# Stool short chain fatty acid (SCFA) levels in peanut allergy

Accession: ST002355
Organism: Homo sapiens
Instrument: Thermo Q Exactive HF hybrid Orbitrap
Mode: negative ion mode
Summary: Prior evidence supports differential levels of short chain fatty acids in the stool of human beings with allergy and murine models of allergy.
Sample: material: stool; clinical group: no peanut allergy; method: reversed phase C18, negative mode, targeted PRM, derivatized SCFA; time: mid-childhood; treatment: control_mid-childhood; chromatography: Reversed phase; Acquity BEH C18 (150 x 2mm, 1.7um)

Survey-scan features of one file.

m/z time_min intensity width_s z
191.019 4.64 1.2e4 12 -
264.910 4.64 9.1e3 20 -
299.828 4.64 8.0e3 12 -
209.929 4.64 7.4e3 6 -
216.909 4.64 6.4e3 3 -
251.882 4.64 6.4e3 10 -
411.856 4.64 6.3e3 2 -
182.057 4.64 5.3e3 5 -
222.899 4.64 5.3e3 2 -
159.102 4.64 5.2e3 3 -
205.787 4.64 5.1e3 2 -
235.861 4.65 2.4e4 3 -
156.987 4.65 6.6e3 7 -
200.890 4.65 6.0e3 2 -
236.003 4.65 5.2e3 9 -
320.865 4.65 6.3e3 2 -
169.050 4.65 6.1e3 3 -
179.034 4.65 5.6e3 4 -
222.911 4.65 5.5e3 4 -
342.844 4.65 5.2e3 1 -
197.043 4.66 1.1e4 45 -
174.828 4.66 7.7e3 5 -
191.930 4.66 6.6e3 3 -
235.850 4.66 5.6e3 9 -
351.901 4.66 5.3e3 3 -
285.001 4.66 7.0e3 5 -
168.989 4.66 6.7e3 6 -
362.942 4.66 6.3e3 4 -
240.903 4.66 5.9e3 6 -
199.936 4.66 6.9e3 33 -
287.089 4.66 6.1e3 2 -
222.916 4.66 5.4e3 6 -
228.994 4.66 5.4e3 10 -
237.908 4.67 6.0e3 2 -
263.104 4.67 5.8e3 2 -
168.980 4.67 5.6e3 3 -
205.892 4.67 5.2e3 2 -
235.990 4.67 2.3e4 6 -
239.887 4.67 8.0e3 8 -
163.039 4.67 7.7e3 9 -
222.906 4.67 7.3e3 20 -
191.930 4.67 7.1e3 4 -
207.890 4.67 5.4e3 2 -
214.049 4.67 5.3e3 2 -
207.984 4.68 1.2e4 8 -
212.911 4.68 8.0e3 31 -
425.133 4.68 7.6e3 3 -
248.887 4.68 6.2e3 5 -
255.882 4.68 6.5e3 9 -
211.992 4.68 6.3e3 7 -
191.867 4.68 6.1e3 4 -
221.004 4.68 5.3e3 3 -
393.850 4.69 5.2e3 3 -
218.869 4.70 5.9e3 6 -
155.046 4.70 7.2e3 20 -
161.935 4.70 6.5e3 9 -
210.940 4.70 6.3e3 4 -
222.911 4.70 6.2e3 4 -
308.917 4.70 5.8e3 5 -
181.154 4.71 1.1e4 3 -
200.881 4.71 7.3e3 17 -
222.916 4.71 6.6e3 10 -
200.933 4.71 7.5e3 12 -
194.906 4.71 6.7e3 6 -
355.856 4.71 6.2e3 4 -
253.827 4.71 8.4e3 44 -
227.901 4.71 6.6e3 3 -
188.907 4.71 6.4e3 5 -
299.828 4.71 5.9e3 8 -
272.925 4.71 5.6e3 3 -
266.924 4.72 7.4e3 20 -
252.884 4.72 6.4e3 12 -
194.933 4.72 5.7e3 3 -
351.901 4.72 5.6e3 3 -
230.914 4.72 5.4e3 3 -
291.008 4.72 5.3e3 5 -
242.887 4.72 7.2e3 11 -
218.866 4.72 7.0e3 9 -
252.997 4.72 6.8e3 16 -
276.880 4.72 5.5e3 5 -
223.902 4.73 2.1e4 20 -
210.950 4.73 5.8e3 2 -
211.914 4.73 5.2e3 3 -
259.897 4.73 7.7e3 15 -
214.049 4.73 6.3e3 2 -
172.831 4.74 8.0e3 29 -
184.025 4.74 7.1e3 12 -
320.865 4.74 5.7e3 6 -
233.911 4.74 7.5e3 23 -
222.984 4.74 7.4e3 10 -
246.029 4.74 7.1e3 3 -
184.918 4.75 9.8e3 11 -
369.906 4.75 6.5e3 6 -
427.148 4.75 6.4e3 3 -
174.828 4.75 5.7e3 1 -
344.980 4.75 5.4e3 2 -
162.933 4.75 5.2e3 3 -
225.062 4.75 7.8e3 2 -
203.056 4.75 7.4e3 3 -
328.062 4.76 2.3e4 4 -
168.980 4.76 6.3e3 3 -
179.035 4.76 5.7e3 4 -
222.899 4.76 5.3e3 6 -
369.862 4.76 5.5e3 3 -
359.853 4.77 7.3e3 28 -
166.894 4.77 5.6e3 4 -
235.862 4.77 2.3e4 5 -
353.857 4.77 8.0e3 9 -
248.919 4.77 7.9e3 55 -
236.999 4.78 5.9e3 6 -
368.890 4.78 5.3e3 3 -
296.891 4.78 5.7e3 2 -
247.885 4.79 7.7e3 7 -
389.892 4.79 6.1e3 2 -
160.982 4.79 5.9e3 7 -
253.904 4.79 5.6e3 3 -
168.030 4.79 5.3e3 3 -
294.986 4.79 7.5e3 23 -
175.941 4.79 7.2e3 15 -
319.888 4.79 6.9e3 4 -
191.931 4.79 5.7e3 1 -
156.987 4.79 5.4e3 2 -
232.915 4.79 2.6e4 7 -
174.828 4.79 7.1e3 3 -
214.049 4.79 6.5e3 2 -
317.007 4.79 5.9e3 10 -
249.019 4.79 5.8e3 11 -
255.882 4.79 5.7e3 7 -
235.990 4.80 2.3e4 3 -
207.984 4.80 1.1e4 3 -
174.997 4.80 7.3e3 6 -
429.860 4.80 7.0e3 21 -
276.923 4.80 5.9e3 3 -
334.881 4.80 6.7e3 12 -
291.008 4.80 5.7e3 9 -
160.915 4.80 5.7e3 14 -
256.955 4.80 5.5e3 5 -
186.934 4.81 7.8e3 18 -
161.935 4.81 6.5e3 4 -
237.925 4.81 1.4e4 101 -
181.838 4.81 7.9e3 3 -
240.871 4.81 7.0e3 9 -
203.879 4.81 5.9e3 1 -
191.930 4.81 5.7e3 3 -
259.910 4.81 5.1e3 4 -
309.085 4.82 1.8e4 4 -
224.068 4.82 1.6e4 4 -
159.886 4.82 5.5e3 3 -
167.020 4.82 6.4e3 9 -
272.925 4.82 5.7e3 11 -
174.929 4.82 5.2e3 5 -
235.862 4.83 2.2e4 8 -
209.082 4.83 1.1e4 3 -
299.828 4.83 5.9e3 2 -
188.907 4.83 5.9e3 19 -
191.019 4.83 1.2e4 37 -
174.828 4.83 8.3e3 4 -
353.857 4.83 7.5e3 8 -
253.820 4.83 6.5e3 2 -
216.919 4.83 6.4e3 17 -
186.892 4.83 6.3e3 16 -
216.909 4.83 5.5e3 6 -
202.918 4.83 6.4e3 6 -
290.854 4.84 6.7e3 23 -
191.931 4.84 5.7e3 3 -
235.990 4.85 2.2e4 3 -
185.082 4.85 7.2e3 6 -
369.906 4.85 6.1e3 12 -
207.984 4.85 1.1e4 3 -
220.950 4.85 6.0e3 6 -
156.987 4.85 5.6e3 2 -
252.997 4.86 6.1e3 4 -
266.851 4.86 5.6e3 6 -
182.977 4.86 7.3e3 9 -
203.879 4.86 5.8e3 3 -
214.049 4.86 5.6e3 5 -
230.914 4.86 5.3e3 3 -
327.860 4.87 8.2e3 15 -
363.870 4.87 7.3e3 40 -
210.940 4.87 5.9e3 3 -
307.917 4.87 5.8e3 7 -
194.946 4.87 5.1e3 8 -
218.867 4.87 7.9e3 16 -
323.901 4.87 6.7e3 22 -
299.828 4.87 5.8e3 2 -
222.899 4.87 5.7e3 4 -
177.865 4.88 9.9e3 77 -
248.887 4.88 5.8e3 2 -
253.904 4.88 5.5e3 2 -
159.886 4.88 5.3e3 3 -
181.838 4.88 6.5e3 3 -
175.826 4.89 6.0e3 4 -
194.906 4.89 7.2e3 10 -
194.927 4.90 5.7e3 4 -
181.947 4.90 5.6e3 2 -
341.906 4.90 8.0e3 58 -
287.913 4.90 7.8e3 18 -
174.828 4.90 7.2e3 2 -
259.897 4.90 6.2e3 1 -
174.929 4.90 5.6e3 2 -
